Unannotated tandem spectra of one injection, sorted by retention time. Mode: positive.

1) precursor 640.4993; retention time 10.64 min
637.3226 100
226.9508 78
638.6723 51
638.3167 41
362.9362 36
283.2654 33
594.2882 30
180.9910 28
576.8873 28
611.4211 28
609.3958 27
432.8700 26
439.1483 26
547.2418 26
578.8389 26
515.8895 25
606.8834 25
200.9502 24

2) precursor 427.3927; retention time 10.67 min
226.9511 100
158.9644 40
425.2835 31
425.4920 28
424.4866 26
271.2103 17
137.1324 13
307.2589 12
325.2503 11
90.9758 10
313.2133 10
347.2523 9
97.0994 9
121.1009 9
217.0584 9
312.2914 9
323.2725 9
187.1484 9

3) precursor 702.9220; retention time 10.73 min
226.9510 100
430.9147 84
158.9620 44
362.9270 24
566.8919 23
227.9546 17
699.6497 15
498.9040 14
499.9084 13
200.9543 12
589.1676 11
243.9451 10
699.9847 10
276.9586 10
252.1333 10
168.0526 10
198.9548 9
393.2745 9

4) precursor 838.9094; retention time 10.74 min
226.9498 100
702.8615 36
566.8868 32
430.9156 31
634.8705 31
770.8598 22
567.8873 15
227.9564 14
158.9585 12
635.8748 12
362.9298 11
228.9548 8
501.3910 8
294.9458 8
587.5411 8
460.1841 8
541.2678 8
762.9984 8

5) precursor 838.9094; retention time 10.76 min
226.9501 100
566.8835 51
430.9112 44
702.8604 33
362.9238 23
158.9665 19
498.9112 17
634.8746 14
228.9576 13
770.8312 13
494.5727 13
703.8664 12
383.8336 10
227.9559 10
159.0679 9
466.2303 9
321.2506 9
350.8096 8

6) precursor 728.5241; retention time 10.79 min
686.4432 100
685.4373 95
592.8078 79
226.9493 74
321.8607 55
388.8494 45
520.6000 40
726.9285 40
340.9627 39
320.8540 38
216.9029 38
596.8468 37
686.4929 35
259.0965 34
591.3423 34
641.4384 33
664.4288 33
456.9921 32

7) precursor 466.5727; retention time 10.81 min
185.8931 100
215.0639 100
426.1488 100
464.5138 100
242.3009 98
214.2476 96
447.2872 96
226.9509 90
265.9573 90
283.8322 85
408.8666 85
310.8130 79
393.8628 77
257.8685 73

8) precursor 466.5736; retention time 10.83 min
214.2562 100
309.1872 83
226.9572 73
354.9933 68
464.7753 62
203.1217 58
418.3473 58
464.5316 54
296.3295 53
157.1266 52
184.8865 49
396.3463 48
385.2307 47
437.3816 47
441.3438 47
464.4992 47
211.1453 46
112.9041 44

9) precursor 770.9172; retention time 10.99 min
498.9005 100
226.9512 94
430.9151 62
362.9260 49
566.8905 49
634.8788 29
158.9639 23
702.8590 13
499.9037 11
294.9296 10
768.8188 10
263.1674 9
767.5098 9
294.9645 9
272.1878 8
352.8253 8
635.8873 8
227.9545 8

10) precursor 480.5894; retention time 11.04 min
441.2895 100
243.9388 73
262.1129 72
283.2825 72
470.8996 70
221.2263 69
309.1138 69
432.8700 66
156.0733 65
411.1305 59
226.9570 58
299.2343 56
297.7287 55
338.3081 55
242.2791 54
342.8725 54
343.1304 54
217.0848 52

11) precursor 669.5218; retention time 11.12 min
226.9513 100
430.9097 26
498.9025 25
362.9247 22
315.1932 19
158.9640 19
667.4761 19
275.1619 18
666.9801 16
387.2599 14
214.1628 14
185.1367 13
391.2209 11
667.0624 11
598.5152 11
354.9134 10
418.2614 10
235.1437 10

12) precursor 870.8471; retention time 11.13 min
226.9493 100
430.9085 40
566.8895 27
362.9283 22
438.4961 20
158.9625 18
494.5658 16
734.8251 14
815.4451 12
252.8854 12
226.9957 11
513.8754 10
341.2639 10
732.8416 10
227.9486 10
431.9055 10
463.8745 10
486.8041 10

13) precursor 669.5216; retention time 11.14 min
226.9512 100
275.1603 49
362.9273 42
666.9877 42
625.5161 36
626.5255 35
430.9132 32
634.8786 29
315.1929 27
234.1610 27
158.9611 26
667.5020 25
345.2472 25
216.9208 24
566.8892 24
360.7518 22
343.2286 21
146.1226 21

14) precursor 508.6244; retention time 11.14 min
439.1527 100
302.1812 86
389.1895 79
226.9479 68
280.3133 65
487.0595 64
499.8419 63
451.7918 59
256.2738 58
377.8969 56
440.1494 56
256.3020 55
464.5055 55
375.1633 54
271.3187 53
441.2834 53
465.1618 53
506.5661 53

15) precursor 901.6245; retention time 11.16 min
593.2719 100
594.2758 37
520.2442 36
533.2502 31
592.2654 29
226.9498 25
521.2468 16
505.2161 15
519.2350 15
869.5193 13
158.9624 11
884.5452 11
634.8802 10
460.2212 10
492.2479 10
595.2843 9
770.8561 9
430.9101 9

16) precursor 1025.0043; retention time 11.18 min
494.5640 100
495.5677 32
226.9528 18
362.9266 12
496.5783 11
430.9176 10
523.1446 5
158.9572 5
856.8319 5
433.9335 5
435.3190 5
749.5519 5
320.8614 4
397.2173 4
438.5004 4
465.1989 4
892.7762 4
906.8562 4

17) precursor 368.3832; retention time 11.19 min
326.3391 100
282.3149 74
308.3329 36
283.3161 19
252.8754 15
252.9102 15
282.0939 14
366.3043 13
101.0580 12
298.3129 12
309.3300 11
366.1537 11
280.2922 11
301.1740 11
354.1708 10
245.0612 10
312.3290 10
327.3448 10

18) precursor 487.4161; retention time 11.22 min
485.3545 100
485.7941 91
243.9380 80
172.1078 75
321.1463 74
242.2720 72
485.2921 72
370.3866 69
448.2706 68
226.9578 66
484.2862 63
218.9172 62
255.1491 62
352.8975 60
230.9514 58
162.9378 57
442.1285 57
422.8837 55

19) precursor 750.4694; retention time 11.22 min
709.3793 100
711.3733 43
710.3871 37
746.8437 35
712.3779 29
226.9481 24
747.8408 21
352.8987 13
693.3381 12
430.9077 11
748.8575 11
406.9720 10
526.8917 9
684.4257 9
747.9667 9
472.2460 8
709.1985 8
299.1886 8

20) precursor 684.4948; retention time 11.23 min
436.2812 100
472.2583 96
474.2561 48
437.2844 22
473.2612 20
475.2565 18
226.9521 9
216.9234 9
447.8999 9
498.8971 9
421.3885 8
379.9196 8
320.8584 8
158.9621 7
539.8285 7
359.2675 7
385.2851 6
670.4843 6

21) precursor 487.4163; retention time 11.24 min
226.9516 100
485.2795 89
158.9702 68
261.1278 68
485.7906 65
262.9218 64
410.8236 61
128.9559 59
217.1344 58
354.8985 56
320.8691 53
421.2497 53
465.9726 53
484.5554 53
485.3557 47
484.4825 39

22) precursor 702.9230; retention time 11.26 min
431.0198 100
227.0067 82
159.0006 42
363.0116 31
499.0213 23
635.0253 13
699.6626 12
432.0198 11
116.8649 11
369.0736 11
663.6217 11
567.0278 10
228.0092 9
596.8029 9
365.1654 9
635.9669 9
639.6558 9
564.4249 8

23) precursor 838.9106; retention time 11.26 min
227.0052 100
567.0275 30
703.0279 21
635.0273 20
431.0183 19
158.9996 14
771.0351 14
363.0162 13
456.9436 10
499.0234 10
295.0465 9
498.6559 7
704.0208 7
295.0116 7
465.3262 7
571.1202 7
360.9376 6
633.0645 6

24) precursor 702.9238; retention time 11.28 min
431.1231 100
227.0619 95
159.0389 59
499.1423 46
363.1050 36
567.1620 24
295.0828 19
699.8264 18
699.3210 16
229.0623 15
700.8272 13
635.1847 13
671.8986 13
535.5264 11
160.0504 11
669.7947 10
670.3066 10
584.3812 10

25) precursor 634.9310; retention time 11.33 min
227.0616 100
363.1009 72
431.1216 71
159.0403 37
499.1427 28
364.1038 14
295.0824 13
229.0605 10
632.8085 8
567.1563 8
561.5540 7
630.2570 7
264.9216 7
277.3150 7
633.2067 7
460.4495 7
282.2783 6
302.8951 6

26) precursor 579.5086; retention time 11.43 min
576.3827 100
536.5702 91
362.9432 63
311.9435 61
284.3049 60
226.1065 56
510.3234 56
298.3505 55
576.8936 54
577.3817 53
365.8184 52
511.3713 49
313.3402 48
323.3192 48
575.4261 48
312.2950 47
485.1861 47
510.5636 47

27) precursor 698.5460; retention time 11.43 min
226.9517 100
430.9130 65
566.8853 52
634.8718 29
362.9263 29
498.8984 25
158.9640 23
354.8952 13
696.6575 13
696.5724 13
143.8513 12
529.3080 12
695.5055 12
697.0107 11
425.0567 11
568.4026 11
404.1486 11
560.5128 10

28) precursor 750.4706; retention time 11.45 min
709.5530 100
711.5541 56
710.5554 49
712.5553 17
713.5574 5
227.0070 4

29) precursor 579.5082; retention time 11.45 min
227.0021 100
577.9927 100
492.6693 79
548.8654 69
210.1682 67
576.6066 67
577.0176 67
577.5409 64
159.0062 62
307.2602 62
488.9314 61
312.0084 60
493.6728 60
511.5175 60
256.3193 58
577.6193 57
200.9193 56
243.9901 54

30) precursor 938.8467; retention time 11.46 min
227.0076 100
635.0275 23
431.0147 21
935.7657 19
567.0111 17
158.9998 16
805.0391 16
771.0290 15
363.0129 13
499.0288 11
537.3549 11
593.4187 11
229.0149 10
661.3776 10
703.0342 10
658.4331 9
541.3942 9
301.7770 9

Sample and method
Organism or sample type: Cyanobacteria
MS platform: maXis
Preparation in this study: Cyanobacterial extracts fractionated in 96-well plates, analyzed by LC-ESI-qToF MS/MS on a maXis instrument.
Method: LC-ESI-qToF MS/MS, maXis
Dataset: Cyanobacteria
